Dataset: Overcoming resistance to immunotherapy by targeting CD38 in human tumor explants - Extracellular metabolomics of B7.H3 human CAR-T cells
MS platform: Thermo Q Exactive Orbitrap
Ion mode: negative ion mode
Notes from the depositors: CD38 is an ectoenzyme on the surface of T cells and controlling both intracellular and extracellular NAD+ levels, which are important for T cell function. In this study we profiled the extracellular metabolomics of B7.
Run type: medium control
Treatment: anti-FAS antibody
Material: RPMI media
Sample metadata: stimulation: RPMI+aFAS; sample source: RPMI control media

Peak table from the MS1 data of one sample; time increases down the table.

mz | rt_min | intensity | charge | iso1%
281.106 | 8.61 | 3.7e5 | - | -
71.014 | 8.63 | 2.2e6 | - | -
189.040 | 8.63 | 1.9e6 | - | -
495.096 | 8.63 | 1.4e6 | - | -
228.993 | 8.63 | 1.4e6 | - | -
369.120 | 8.63 | 1.4e6 | - | -
447.061 | 8.63 | 1.2e6 | - | -
185.009 | 8.63 | 7.6e5 | - | -
494.101 | 8.63 | 7.0e5 | - | -
246.057 | 8.63 | 6.4e5 | - | -
136.877 | 8.63 | 4.4e5 | - | -
262.056 | 8.65 | 2.0e6 | - | -
493.100 | 8.65 | 1.0e6 | - | -
539.122 | 8.65 | 9.6e5 | - | -
538.125 | 8.65 | 7.5e5 | - | -
511.127 | 8.65 | 6.9e5 | - | -
245.029 | 8.65 | 6.0e5 | - | -
449.028 | 8.65 | 5.8e5 | - | -
216.050 | 8.65 | 5.5e5 | - | -
213.052 | 8.65 | 5.2e5 | - | -
284.124 | 8.65 | 4.6e5 | - | -
226.012 | 8.65 | 4.3e5 | - | -
425.063 | 8.65 | 4.0e5 | - | -
257.030 | 8.65 | 4.0e5 | - | -
72.993 | 8.65 | 2.7e5 | - | -
156.030 | 8.67 | 1.8e6 | - | -
279.071 | 8.67 | 1.3e6 | - | -
282.033 | 8.67 | 1.1e6 | - | -
217.082 | 8.67 | 1.1e6 | - | -
471.078 | 8.67 | 1.0e6 | - | -
245.043 | 8.67 | 9.8e5 | - | -
148.043 | 8.67 | 7.0e5 | - | -
203.103 | 8.67 | 6.4e5 | - | -
313.032 | 8.67 | 3.9e5 | - | -
274.056 | 8.67 | 3.4e5 | - | -
245.077 | 8.69 | 2.6e6 | 1 | 11
200.020 | 8.69 | 2.2e6 | - | -
261.072 | 8.69 | 2.2e6 | - | -
217.017 | 8.69 | 1.5e6 | - | -
318.010 | 8.69 | 1.5e6 | - | -
